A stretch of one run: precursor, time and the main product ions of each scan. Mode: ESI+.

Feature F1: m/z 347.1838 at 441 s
81.034 <7> 102.091 <17> 140.922 <6>
184.954 <6> 197.035 <6> 243.025 <6>
247.824 <6> 255.226 <7> 275.122 <6>
297.674 <9> 302.188 <6> 312.288 <8>
341.129 <8> 347.187 <100>

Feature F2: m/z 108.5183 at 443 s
78.000 <18> 85.011 <18> 87.004 <25>
96.009 <100> 97.992 <13> 106.033 <21>

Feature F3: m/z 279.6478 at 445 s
86.098 <14> 112.992 <11> 118.921 <14>
125.001 <21> 131.001 <7> 149.030 <5>
153.025 <4> 166.063 <6> 167.026 <5>
180.958 <6> 181.025 <10> 184.074 <45>
240.100 <100> 271.145 <9>

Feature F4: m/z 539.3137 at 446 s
86.097 <6> 125.001 <10> 146.983 <6>
184.074 <100> 308.260 <4> 337.274 <4>
483.242 <4> 498.490 <2> 507.498 <3>
539.317 <4>

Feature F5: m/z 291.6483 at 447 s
86.098 <9> 104.107 <17> 118.919 <6>
125.000 <12> 139.030 <8> 162.947 <8>
181.016 <6> 184.075 <39> 203.105 <15>
216.980 <7> 233.154 <10> 240.100 <53>
249.186 <100> 250.190 <13>

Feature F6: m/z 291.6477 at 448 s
86.098 <7> 91.055 <5> 104.106 <6>
161.096 <6> 184.076 <8> 198.966 <4>
217.154 <4> 219.138 <5> 220.140 <4>
233.154 <31> 240.104 <13> 249.151 <5>
249.187 <100> 250.188 <13>

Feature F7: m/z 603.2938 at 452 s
104.109 <100> 155.013 <47> 162.950 <22>
171.112 <25> 184.074 <32> 198.965 <21>
287.240 <62> 337.208 <23> 361.273 <25>
473.192 <25> 483.249 <45> 542.316 <34>
543.324 <24> 567.287 <30>

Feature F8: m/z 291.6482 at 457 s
101.059 <57> 104.107 <85> 112.991 <46>
117.070 <45> 136.931 <100> 154.943 <45>
158.043 <55> 180.958 <52> 184.069 <88>
192.954 <47> 228.980 <53> 240.095 <63>
241.095 <51> 280.949 <54>

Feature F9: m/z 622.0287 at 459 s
104.106 <8> 250.910 <4> 287.236 <5>
289.949 <4> 313.208 <4> 361.284 <9>
373.969 <5> 393.969 <4> 475.999 <4>
477.985 <5> 540.007 <14> 558.023 <4>
619.242 <4> 622.029 <100>

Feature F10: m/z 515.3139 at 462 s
86.098 <24> 104.108 <38> 125.001 <31>
146.983 <56> 162.948 <10> 181.026 <9>
184.074 <63> 240.099 <13> 313.274 <75>
314.280 <9> 459.249 <55> 460.250 <13>
486.276 <11> 515.316 <100>

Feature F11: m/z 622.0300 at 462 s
125.995 <3> 184.059 <3> 229.933 <3>
247.936 <6> 287.946 <3> 305.982 <4>
323.786 <3> 329.962 <3> 331.960 <4>
393.973 <3> 477.987 <6> 540.011 <10>
620.255 <4> 622.029 <100>

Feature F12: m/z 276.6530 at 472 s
104.110 <57> 112.990 <46> 123.086 <27>
132.010 <30> 136.932 <35> 145.019 <28>
162.947 <39> 180.995 <45> 184.072 <100>
192.973 <32> 210.970 <38> 220.902 <26>
240.099 <39> 269.145 <26>

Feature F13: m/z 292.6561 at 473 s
86.096 <27> 104.106 <100> 154.945 <19>
157.089 <17> 166.912 <16> 167.049 <23>
180.958 <19> 184.075 <83> 221.073 <12>
228.978 <14> 240.104 <84> 263.113 <13>
268.157 <16> 284.151 <35>

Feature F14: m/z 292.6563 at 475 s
104.108 <36> 123.045 <45> 178.171 <46>
184.074 <100> 200.943 <41> 207.942 <38>
210.963 <55> 221.111 <39> 240.098 <44>
241.110 <38> 252.046 <41> 274.983 <38>
280.918 <40> 284.152 <48>

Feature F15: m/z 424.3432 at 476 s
85.030 <14> 95.088 <5> 111.058 <4>
132.088 <6> 147.119 <4> 183.120 <5>
184.073 <8> 194.118 <4> 203.182 <6>
223.131 <4> 303.211 <6> 357.073 <4>
367.135 <4> 424.344 <100>

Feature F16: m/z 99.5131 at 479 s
85.023 <23> 86.987 <12> 87.003 <12>
88.005 <35> 95.066 <14> 96.009 <30>
97.011 <100> 98.009 <22>

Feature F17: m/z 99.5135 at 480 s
87.005 <31> 88.005 <44> 89.004 <29>
90.947 <7> 94.978 <13> 96.010 <10>
97.010 <100> 98.007 <19>

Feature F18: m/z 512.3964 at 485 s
86.096 <3> 104.108 <6> 123.117 <6>
125.000 <7> 184.075 <100> 185.079 <8>
255.235 <13> 256.233 <4> 312.293 <35>
313.296 <10> 510.357 <47> 512.395 <66>

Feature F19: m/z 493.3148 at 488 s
104.108 <13> 105.110 <3> 166.061 <3>
181.084 <2> 184.074 <40> 204.948 <2>
235.179 <2> 285.933 <2> 356.013 <2>
366.179 <2> 381.176 <2> 478.340 <2>
482.748 <2> 493.315 <100>

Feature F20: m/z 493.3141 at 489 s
104.109 <22> 125.001 <5> 134.103 <4>
183.882 <3> 184.074 <69> 185.077 <7>
194.950 <3> 258.107 <4> 285.159 <3>
304.147 <3> 313.273 <4> 320.148 <3>
491.290 <3> 493.314 <100>

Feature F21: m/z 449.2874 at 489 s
81.074 <8> 167.025 <6> 184.075 <10>
211.145 <6> 239.165 <6> 245.146 <6>
362.317 <6> 365.779 <6> 391.166 <6>
402.347 <6> 408.867 <6> 429.338 <8>
447.346 <9> 449.293 <100>

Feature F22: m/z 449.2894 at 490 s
85.029 <20> 105.068 <12> 109.105 <11>
127.035 <11> 157.102 <13> 175.149 <10>
242.048 <12> 293.155 <12> 345.280 <11>
396.842 <11> 422.717 <14> 429.340 <12>
447.350 <14> 449.289 <100>

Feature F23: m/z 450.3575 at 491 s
85.028 <32> 109.100 <22> 149.138 <20>
207.111 <17> 217.096 <15> 228.111 <12>
261.228 <25> 274.215 <14> 294.140 <12>
339.147 <12> 414.247 <15> 434.188 <14>
448.283 <14> 450.364 <100>

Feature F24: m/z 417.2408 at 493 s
84.051 <53> 98.985 <86> 119.086 <97>
135.099 <65> 155.009 <75> 179.072 <49>
236.102 <41> 245.227 <98> 263.243 <100>
288.996 <42> 291.065 <53> 361.191 <46>
363.182 <54> 379.028 <41>

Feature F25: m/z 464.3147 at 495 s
98.986 <14> 169.102 <11> 173.025 <7>
292.302 <59> 294.310 <9> 310.305 <13>
365.149 <11> 394.165 <7> 400.676 <9>
420.220 <8> 422.959 <7> 446.299 <21>
461.283 <8> 464.311 <100>

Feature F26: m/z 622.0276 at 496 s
125.991 <5> 184.072 <7> 184.964 <7>
210.919 <4> 212.914 <4> 225.930 <4>
228.910 <4> 247.933 <5> 266.928 <5>
331.954 <5> 455.993 <4> 540.007 <16>
558.008 <4> 622.029 <100>

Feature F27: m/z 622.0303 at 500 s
139.991 <4> 184.073 <6> 225.929 <4>
247.930 <4> 274.933 <4> 291.946 <5>
331.959 <4> 350.968 <5> 415.973 <5>
477.995 <5> 540.006 <10> 541.004 <4>
558.023 <6> 622.027 <100>

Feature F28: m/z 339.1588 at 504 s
143.004 <29> 167.070 <19> 174.987 <22>
176.986 <18> 203.023 <24> 275.109 <20>
275.154 <49> 291.122 <31> 293.163 <26>
301.145 <18> 311.133 <75> 315.803 <20>
316.143 <100> 317.177 <21>

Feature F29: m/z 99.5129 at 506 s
76.934 <4> 79.001 <22> 87.006 <37>
88.004 <26> 89.002 <13> 97.011 <100>
98.011 <12>

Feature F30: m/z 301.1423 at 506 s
111.089 <11> 119.081 <13> 120.088 <12>
146.158 <12> 159.088 <14> 181.122 <13>
218.871 <15> 225.118 <12> 239.982 <11>
259.145 <12> 275.152 <11> 281.158 <12>
299.065 <17> 301.139 <100>

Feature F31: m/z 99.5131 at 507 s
79.999 <15> 81.038 <16> 83.049 <11>
84.000 <14> 84.996 <11> 85.025 <12>
87.006 <37> 88.006 <43> 89.002 <28>
96.010 <53> 97.010 <100> 98.009 <41>

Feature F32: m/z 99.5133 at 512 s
76.019 <9> 78.993 <8> 82.067 <6>
83.997 <12> 84.994 <12> 87.005 <13>
87.982 <12> 88.005 <42> 89.003 <7>
96.010 <8> 97.010 <100>

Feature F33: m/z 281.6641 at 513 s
125.009 <24> 136.931 <29> 139.077 <19>
162.947 <20> 166.063 <29> 167.035 <23>
181.027 <25> 184.070 <45> 222.003 <20>
226.111 <20> 232.972 <19> 240.103 <100>
241.105 <33> 280.150 <21>

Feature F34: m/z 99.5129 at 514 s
79.000 <10> 83.998 <19> 87.003 <9>
88.004 <42> 88.066 <2> 89.003 <8>
96.008 <6> 97.010 <100> 97.134 <10>
98.006 <9>

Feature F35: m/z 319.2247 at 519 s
116.985 <11> 132.981 <11> 156.901 <12>
194.865 <14> 201.944 <12> 204.071 <12>
222.982 <11> 240.115 <11> 254.964 <11>
257.028 <11> 272.969 <15> 282.164 <13>
308.665 <20> 319.228 <100>

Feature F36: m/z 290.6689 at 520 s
86.097 <98> 99.120 <57> 121.103 <46>
135.927 <42> 145.179 <57> 167.020 <45>
184.071 <48> 196.929 <100> 240.092 <51>
244.020 <45> 262.874 <53> 280.834 <54>
282.166 <53> 288.691 <53>

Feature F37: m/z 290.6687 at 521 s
104.100 <41> 107.049 <44> 112.991 <89>
118.920 <70> 139.031 <43> 168.073 <52>
170.910 <47> 180.941 <63> 184.074 <100>
196.944 <53> 199.033 <53> 229.239 <46>
256.014 <53> 259.143 <41>

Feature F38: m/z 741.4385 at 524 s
86.099 <2> 104.107 <7> 166.097 <2>
184.071 <12> 253.140 <2> 271.148 <2>
509.262 <2> 543.864 <3> 593.310 <3>
669.353 <3> 737.481 <3> 738.489 <4>
739.495 <3> 741.440 <100>

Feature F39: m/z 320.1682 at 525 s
85.103 <56> 109.101 <59> 113.132 <56>
123.119 <71> 124.085 <49> 128.950 <56>
175.995 <52> 190.038 <73> 195.072 <53>
239.092 <49> 240.101 <100> 298.017 <67>
300.175 <74> 314.013 <60>

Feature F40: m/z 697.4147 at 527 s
125.003 <2> 156.899 <1> 174.030 <1>
184.076 <23> 235.913 <2> 287.111 <2>
443.149 <1> 477.258 <2> 479.680 <2>
657.277 <2> 693.474 <2> 694.457 <3>
695.464 <2> 697.414 <100>

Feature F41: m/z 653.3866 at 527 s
170.057 <4> 184.074 <5> 228.094 <3>
265.901 <3> 271.113 <3> 325.247 <3>
403.198 <4> 483.292 <3> 484.718 <3>
578.130 <3> 649.438 <3> 650.451 <5>
651.444 <3> 653.389 <100>

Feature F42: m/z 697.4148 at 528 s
125.001 <8> 147.074 <6> 149.136 <5>
155.036 <5> 166.066 <7> 184.074 <48>
207.012 <4> 262.048 <4> 331.972 <4>
351.017 <4> 481.703 <5> 517.355 <5>
586.310 <5> 697.416 <100>

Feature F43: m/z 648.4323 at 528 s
89.060 <11> 133.086 <20> 147.058 <8>
147.079 <10> 155.032 <10> 165.083 <7>
184.075 <100> 233.193 <23> 373.135 <7>
408.216 <7> 443.239 <8> 646.271 <22>
646.404 <15> 648.433 <93>

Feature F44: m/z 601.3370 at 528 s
81.072 <11> 155.011 <18> 173.021 <9>
174.063 <8> 184.074 <45> 277.211 <15>
285.287 <9> 341.308 <100> 342.311 <35>
415.268 <8> 429.323 <9> 498.796 <9>
565.314 <15> 583.323 <28>

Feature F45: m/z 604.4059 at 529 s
95.088 <17> 97.089 <9> 98.986 <12>
133.088 <14> 165.092 <26> 184.073 <35>
233.191 <15> 268.008 <11> 341.309 <100>
342.310 <21> 547.358 <10> 559.374 <12>
565.323 <9> 604.406 <84>

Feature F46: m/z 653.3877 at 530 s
89.057 <7> 184.081 <26> 228.031 <6>
298.966 <6> 315.143 <7> 315.803 <6>
317.186 <6> 332.974 <6> 334.831 <6>
337.868 <6> 359.160 <6> 385.895 <6>
586.742 <6> 653.389 <100>

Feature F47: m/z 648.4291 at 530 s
177.116 <12> 184.075 <100> 233.192 <19>
236.858 <17> 315.149 <13> 401.697 <12>
508.271 <14> 527.221 <14> 582.317 <14>
592.741 <12> 646.280 <41> 646.400 <43>
646.437 <25> 648.431 <70>

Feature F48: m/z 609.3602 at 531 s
104.108 <3> 128.106 <2> 184.074 <17>
185.074 <3> 194.095 <3> 200.061 <3>
218.870 <2> 273.127 <2> 301.850 <2>
343.181 <3> 399.208 <2> 606.410 <8>
607.432 <3> 609.362 <100>

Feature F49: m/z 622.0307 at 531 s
125.991 <3> 167.940 <4> 184.074 <13>
212.921 <4> 244.921 <3> 245.936 <3>
270.924 <4> 351.966 <3> 373.979 <4>
393.975 <5> 540.010 <6> 541.029 <4>
558.018 <4> 622.029 <100>

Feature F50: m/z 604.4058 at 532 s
110.107 <12> 184.072 <43> 199.136 <13>
247.206 <15> 259.201 <14> 261.046 <12>
277.223 <13> 341.305 <100> 342.311 <33>
383.013 <16> 470.507 <12> 546.359 <14>
583.318 <12> 604.411 <58>

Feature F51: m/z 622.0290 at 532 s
184.073 <10> 267.947 <5> 285.947 <5>
287.950 <6> 289.943 <5> 290.924 <5>
331.958 <5> 336.962 <4> 361.841 <4>
477.990 <5> 540.013 <10> 558.019 <7>
578.676 <4> 622.031 <100>

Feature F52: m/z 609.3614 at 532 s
87.100 <5> 99.044 <6> 184.072 <16>
185.067 <8> 224.139 <6> 278.234 <5>
310.037 <7> 348.980 <5> 380.922 <5>
474.748 <6> 606.431 <7> 606.910 <6>
607.060 <5> 609.361 <100>

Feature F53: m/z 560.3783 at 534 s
134.094 <96> 165.100 <88> 166.099 <81>
171.105 <81> 191.106 <96> 212.849 <90>
233.196 <96> 279.238 <83> 284.079 <81>
359.304 <79> 416.039 <85> 522.819 <100>
539.338 <87> 547.015 <79>

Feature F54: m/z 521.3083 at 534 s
104.107 <21> 124.999 <11> 184.073 <53>
185.077 <8> 232.002 <2> 258.112 <6>
298.106 <2> 309.262 <2> 341.311 <2>
342.314 <3> 502.350 <4> 506.375 <3>
518.370 <3> 521.310 <100>

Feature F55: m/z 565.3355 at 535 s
123.120 <7> 164.075 <5> 184.070 <6>
202.041 <5> 232.090 <5> 323.215 <8>
398.289 <6> 465.763 <5> 485.881 <5>
506.108 <5> 525.015 <5> 562.395 <14>
563.391 <8> 565.339 <100>

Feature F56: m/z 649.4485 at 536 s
121.069 <10> 147.083 <9> 151.079 <10>
158.092 <10> 184.076 <100> 192.065 <12>
264.869 <9> 272.115 <10> 277.221 <17>
348.996 <9> 486.313 <10> 505.875 <10>
646.417 <24> 649.452 <88>

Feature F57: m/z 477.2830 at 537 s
84.094 <3> 179.117 <4> 179.183 <3>
184.077 <9> 193.084 <3> 220.993 <3>
247.194 <3> 346.658 <3> 386.118 <3>
419.278 <4> 474.353 <12> 475.275 <5>
475.329 <4> 477.285 <100>

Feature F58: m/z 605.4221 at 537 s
120.973 <5> 165.093 <5> 184.074 <9>
188.037 <6> 210.968 <5> 287.116 <7>
341.265 <6> 342.046 <6> 372.813 <5>
478.776 <6> 482.837 <6> 544.787 <5>
544.992 <5> 605.427 <100>

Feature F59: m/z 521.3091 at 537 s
104.108 <42> 125.000 <11> 184.074 <100>
225.064 <4> 231.046 <5> 341.303 <8>
448.208 <4> 459.704 <4> 476.215 <6>
490.687 <4> 498.483 <4> 518.376 <37>
519.375 <8> 521.307 <49>

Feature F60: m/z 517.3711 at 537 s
119.089 <3> 153.945 <3> 167.009 <3>
184.071 <5> 186.999 <3> 195.051 <2>
264.884 <3> 367.086 <3> 398.295 <3>
434.746 <6> 449.223 <3> 459.666 <3>
501.401 <4> 517.372 <100>

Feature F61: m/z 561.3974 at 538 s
86.098 <3> 97.070 <5> 121.106 <4>
127.146 <3> 133.089 <6> 153.100 <4>
192.958 <3> 267.100 <4> 283.183 <5>
299.147 <4> 341.126 <5> 363.113 <4>
558.320 <4> 561.398 <100>

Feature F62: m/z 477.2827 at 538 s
173.016 <3> 199.118 <3> 223.010 <3>
231.142 <3> 241.070 <3> 270.893 <3>
310.371 <3> 321.770 <3> 361.103 <4>
372.297 <3> 387.271 <3> 474.347 <28>
475.350 <14> 477.283 <100>

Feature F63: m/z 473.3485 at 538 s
124.999 <3> 136.928 <3> 147.117 <5>
194.964 <3> 245.230 <3> 261.184 <3>
284.144 <3> 315.184 <4> 321.679 <4>
389.107 <3> 397.320 <3> 429.027 <3>
437.347 <4> 473.346 <100>

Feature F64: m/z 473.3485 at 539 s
89.058 <4> 99.116 <4> 184.076 <3>
205.110 <4> 274.842 <4> 315.186 <6>
329.232 <4> 335.031 <3> 355.278 <4>
396.271 <3> 419.328 <3> 427.292 <5>
471.358 <4> 473.344 <100>

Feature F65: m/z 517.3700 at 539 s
161.139 <3> 184.073 <3> 196.103 <3>
227.022 <3> 277.220 <4> 285.079 <3>
293.862 <4> 418.727 <4> 438.784 <3>
472.492 <3> 498.490 <5> 507.758 <4>
515.395 <4> 517.373 <100>

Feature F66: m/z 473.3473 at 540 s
104.110 <8> 115.054 <5> 121.065 <7>
184.074 <8> 190.886 <6> 199.125 <6>
264.252 <5> 315.172 <8> 393.129 <5>
395.188 <8> 415.208 <6> 439.365 <6>
471.233 <5> 473.347 <100>

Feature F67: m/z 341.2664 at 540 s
78.004 <7> 112.964 <7> 124.124 <11>
129.136 <7> 196.134 <8> 199.151 <8>
259.153 <7> 279.172 <10> 281.259 <7>
282.276 <9> 287.070 <7> 308.668 <10>
339.168 <10> 341.264 <100>

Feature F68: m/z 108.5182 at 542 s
76.002 <17> 86.008 <14> 87.004 <100>
95.896 <20> 96.012 <71> 103.017 <15>
105.016 <35> 106.015 <11>

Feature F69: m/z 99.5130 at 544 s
78.999 <36> 82.999 <11> 83.997 <8>
87.005 <28> 88.004 <55> 88.023 <9>
89.004 <27> 96.009 <15> 97.011 <100>
97.031 <13> 98.008 <40>

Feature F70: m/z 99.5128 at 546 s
77.997 <4> 79.000 <9> 81.878 <4>
83.996 <4> 87.005 <6> 88.005 <49>
89.003 <11> 90.947 <3> 96.010 <14>
97.009 <100> 98.008 <16>

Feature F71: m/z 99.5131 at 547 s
79.000 <22> 83.996 <13> 87.004 <15>
88.005 <100> 93.002 <7> 96.009 <7>
97.010 <94> 98.008 <36>

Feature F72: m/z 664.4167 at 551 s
85.102 <7> 132.088 <6> 137.057 <7>
184.076 <100> 185.078 <8> 240.005 <5>
333.267 <8> 399.930 <6> 478.340 <5>
597.716 <7> 654.234 <6> 661.437 <14>
662.437 <20> 664.426 <27>

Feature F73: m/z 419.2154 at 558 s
81.069 <4> 135.080 <4> 160.020 <4>
184.078 <8> 228.044 <4> 244.088 <7>
286.125 <14> 302.157 <100> 302.779 <3>
303.161 <9> 304.154 <6> 305.197 <4>
325.268 <4> 419.214 <39>

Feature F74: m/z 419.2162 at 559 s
135.118 <8> 136.075 <8> 184.070 <20>
213.021 <7> 214.823 <6> 228.045 <9>
270.095 <7> 286.125 <14> 296.844 <7>
302.160 <100> 303.164 <29> 304.156 <10>
319.166 <7> 419.214 <48>

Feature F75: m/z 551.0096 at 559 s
115.961 <23> 150.968 <24> 354.342 <33>
470.984 <25> 471.950 <24> 472.477 <22>
478.323 <22> 526.494 <23> 526.985 <31>
527.989 <65> 528.987 <46> 529.207 <24>
536.942 <27> 537.003 <100>

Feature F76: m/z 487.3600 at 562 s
83.021 <8> 123.045 <9> 123.081 <7>
338.213 <8> 370.742 <8> 415.122 <8>
431.348 <8> 461.723 <9> 466.185 <9>
473.340 <7> 485.107 <11> 485.146 <11>
485.323 <11> 487.358 <100>

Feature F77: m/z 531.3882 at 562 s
135.082 <7> 171.040 <9> 233.094 <8>
263.166 <7> 307.188 <6> 384.798 <7>
387.720 <7> 484.738 <12> 492.328 <7>
493.160 <7> 500.840 <8> 507.503 <8>
507.759 <8> 531.385 <100>

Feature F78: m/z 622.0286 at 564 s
165.089 <4> 184.075 <6> 227.926 <3>
228.910 <4> 245.939 <4> 248.982 <5>
267.945 <3> 269.936 <4> 287.945 <6>
475.989 <6> 540.009 <12> 541.006 <3>
558.019 <4> 622.030 <100>

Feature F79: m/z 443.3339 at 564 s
97.066 <6> 137.056 <7> 139.890 <6>
146.972 <7> 150.135 <6> 164.072 <9>
178.851 <7> 227.203 <6> 289.080 <7>
345.210 <7> 377.346 <16> 410.348 <7>
411.215 <6> 443.335 <100>

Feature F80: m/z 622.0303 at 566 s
184.072 <4> 229.924 <3> 265.940 <4>
274.923 <3> 331.959 <3> 393.969 <3>
415.978 <3> 475.993 <3> 478.000 <4>
538.219 <4> 540.008 <12> 619.435 <5>
620.414 <5> 622.030 <100>

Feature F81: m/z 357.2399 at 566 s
81.061 <11> 119.084 <13> 155.144 <10>
182.131 <11> 184.076 <13> 185.009 <14>
189.005 <11> 203.016 <11> 205.029 <10>
223.024 <21> 271.089 <10> 335.679 <10>
355.286 <31> 357.244 <100>

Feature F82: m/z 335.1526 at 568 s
138.978 <19> 150.978 <15> 171.001 <23>
174.997 <49> 179.028 <13> 185.009 <18>
223.023 <13> 225.046 <34> 227.041 <13>
243.057 <30> 265.071 <13> 279.086 <18>
333.154 <25> 335.154 <100>

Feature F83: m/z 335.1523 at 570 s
153.000 <37> 155.010 <38> 159.012 <54>
174.990 <30> 185.010 <41> 189.006 <75>
199.001 <41> 213.115 <31> 225.044 <100>
243.055 <45> 279.093 <40> 333.144 <58>
333.206 <39> 335.150 <92>

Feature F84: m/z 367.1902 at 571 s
145.012 <22> 158.997 <43> 170.994 <28>
173.014 <23> 174.991 <17> 176.984 <16>
177.004 <20> 185.011 <27> 189.011 <19>
285.135 <29> 303.150 <48> 321.154 <71>
339.168 <100> 344.171 <40>

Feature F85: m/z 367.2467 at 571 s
156.978 <11> 160.988 <10> 173.015 <11>
185.012 <10> 189.011 <10> 285.139 <21>
303.148 <16> 319.160 <12> 321.162 <21>
339.171 <38> 341.164 <24> 344.177 <13>
345.180 <14> 367.246 <100>

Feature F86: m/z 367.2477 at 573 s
86.045 <6> 128.993 <6> 156.984 <6>
157.032 <6> 158.994 <6> 177.006 <8>
189.003 <7> 221.113 <6> 289.184 <6>
303.151 <11> 339.177 <12> 342.176 <8>
344.176 <17> 367.247 <100>

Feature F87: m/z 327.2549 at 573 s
77.009 <17> 82.935 <11> 90.059 <12>
91.062 <11> 102.958 <11> 127.113 <19>
190.873 <11> 210.888 <15> 233.901 <26>
240.876 <17> 253.904 <13> 261.895 <19>
279.910 <19> 327.259 <100>

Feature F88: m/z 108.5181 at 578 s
78.002 <29> 80.993 <10> 86.026 <27>
87.006 <100> 88.003 <20> 89.006 <43>
93.006 <22> 95.011 <15> 96.009 <29>
97.011 <70> 97.034 <27> 98.015 <48>
101.014 <19> 105.015 <44>

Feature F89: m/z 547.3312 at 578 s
184.073 <13> 263.048 <54> 264.051 <14>
319.111 <51> 320.115 <6> 375.172 <100>
376.176 <15> 431.238 <43> 432.239 <8>
487.296 <97> 488.301 <32> 489.301 <9>
509.291 <4> 527.996 <4>

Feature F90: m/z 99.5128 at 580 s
77.998 <6> 78.999 <12> 79.020 <6>
79.997 <12> 83.999 <19> 87.006 <10>
88.005 <67> 89.002 <29> 96.012 <23>
97.010 <100> 98.005 <32>

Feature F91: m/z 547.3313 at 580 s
184.073 <2> 263.046 <48> 264.049 <9>
265.051 <2> 319.110 <39> 320.116 <11>
375.173 <79> 376.176 <20> 431.236 <39>
432.239 <16> 487.298 <100> 488.301 <37>
489.301 <7> 509.282 <7>

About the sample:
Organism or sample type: Homo sapiens
MS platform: maXis 4G
Preparation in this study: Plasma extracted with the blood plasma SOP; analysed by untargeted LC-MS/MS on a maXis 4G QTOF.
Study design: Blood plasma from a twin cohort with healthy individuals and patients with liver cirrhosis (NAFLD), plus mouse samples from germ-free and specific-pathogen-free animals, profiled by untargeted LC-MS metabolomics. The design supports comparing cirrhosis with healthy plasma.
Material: blood plasma
Clinical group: healthy
Title: Nobel twin study blood plasma
